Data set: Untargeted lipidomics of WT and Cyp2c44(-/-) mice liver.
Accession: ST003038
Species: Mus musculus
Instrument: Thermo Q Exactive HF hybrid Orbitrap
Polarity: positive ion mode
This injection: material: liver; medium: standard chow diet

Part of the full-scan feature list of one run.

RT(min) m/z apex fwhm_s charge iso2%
7.81 902.5774 4.3e6 4 1 -
7.81 920.5873 3.6e6 4 1 -
7.81 625.5211 2.0e6 5 - -
7.81 1084.8000 1.3e6 4 1 -
7.81 480.4041 1.2e6 5 - -
7.81 463.3777 1.1e6 3 - -
7.81 603.4981 1.0e6 3 - -
7.82 894.6020 9.7e6 4 1 20
7.82 896.6987 7.1e6 6 1 23
7.82 752.5237 5.8e6 4 1 -
7.82 589.4458 3.8e6 27 1 -
7.82 301.2160 3.3e6 5 1 -
7.82 640.5148 3.0e6 5 - -
7.82 571.4720 2.5e6 7 1 -
7.82 636.5194 2.5e6 11 - -
7.82 333.2057 2.4e6 11 - -
7.82 209.1533 1.9e6 5 - -
7.82 581.4574 1.6e6 9 - -
7.82 732.5178 1.2e6 7 - -
7.82 736.5725 1.1e6 11 1 -
7.82 846.6196 9.7e5 4 - -
7.84 648.5205 7.2e6 5 1 -
7.84 850.2526 6.5e6 4 1 64
7.84 570.5457 3.1e6 5 1 -
7.84 874.5463 2.7e6 4 - -
7.84 472.3989 2.6e6 4 - -
7.84 631.4938 2.4e6 5 - -
7.84 712.4707 2.3e6 5 1 -
7.84 632.4923 2.1e6 5 - -
7.84 836.5419 1.7e6 4 1 -
7.84 700.4997 1.4e6 5 - -
7.84 746.5341 1.3e6 3 - -
7.84 568.4587 1.2e6 5 1 -
7.85 594.4496 4.2e6 4 1 -
7.85 592.4687 2.1e6 4 - -
7.85 864.5762 2.0e6 8 1 -
7.85 508.4349 1.6e6 3 - -
7.85 634.5047 1.5e6 6 - -
7.85 203.1792 1.4e6 3 - -
7.85 521.4355 1.3e6 5 - -
7.85 567.4778 1.1e6 10 - -
7.85 468.4772 1.1e6 7 - -
7.85 684.5050 1.0e6 7 - -
7.86 307.1901 7.9e6 7 1 -
7.86 638.5356 4.9e6 7 1 -
7.86 267.2105 4.6e6 5 1 -
7.86 1112.7665 4.2e6 4 1 -
7.86 339.2890 4.1e6 5 1 -
7.86 385.2731 3.8e6 5 1 -
7.86 698.5356 3.5e6 6 1 -
7.86 599.4455 3.4e6 4 - -
7.86 576.4649 3.0e6 8 1 -
7.86 760.4921 2.7e6 7 1 -
7.86 593.4932 2.0e6 10 - -
7.86 829.6114 1.8e6 8 - -
7.86 484.4706 1.3e6 7 - -
7.87 566.4546 4.2e6 4 1 -
7.87 573.4288 4.2e6 4 1 -
7.87 846.5656 3.7e6 4 1 -
7.87 808.5876 2.5e6 5 1 -
7.87 449.6949 2.5e6 4 - -
7.87 445.0152 2.3e6 10 - -
7.87 858.5283 2.1e6 5 1 -
7.87 637.5218 1.2e6 9 - -
7.87 641.3756 9.5e5 7 - -
7.88 477.4661 5.1e6 4 1 -
7.88 816.5550 4.5e6 4 1 -
7.88 444.9962 3.8e6 7 - -
7.88 449.7147 3.6e6 7 - -
7.88 796.5134 3.5e6 4 - -
7.88 506.4186 1.9e6 8 1 -
7.88 470.4552 1.7e6 4 - -
7.88 546.4502 1.5e6 8 1 -
7.88 492.4048 1.4e6 10 1 -
7.88 209.0806 1.1e6 8 - -
7.88 445.9911 1.1e6 7 - -
7.88 227.6741 1.0e6 7 - -
7.90 485.3020 9.9e6 7 1 -
7.90 1068.8061 9.4e6 4 1 29
7.90 900.5610 8.2e6 6 1 -
7.90 469.3278 7.8e6 7 1 -
7.90 512.4664 7.7e6 4 1 -
7.90 728.5234 7.4e6 10 1 12
7.90 1142.8139 5.8e6 4 1 41
7.90 915.6697 5.4e6 6 1 23
7.90 331.1900 5.1e6 4 - -
7.90 931.6434 3.4e6 7 1 26
7.90 365.3043 2.7e6 4 - -
7.90 620.4913 2.5e6 12 1 -
7.90 349.2373 2.4e6 7 - -
7.90 758.5335 2.3e6 10 1 -
7.90 407.2425 1.7e6 3 - -
7.90 258.1699 1.5e6 4 - -
7.90 437.3261 1.5e6 5 - -
7.90 580.4573 1.4e6 5 - -
7.90 936.5817 1.2e6 3 - -
7.90 610.5765 1.1e6 9 - -
7.90 223.1326 9.7e5 8 - -
7.91 605.4393 8.3e6 4 1 9
7.91 566.5501 8.2e6 4 1 -
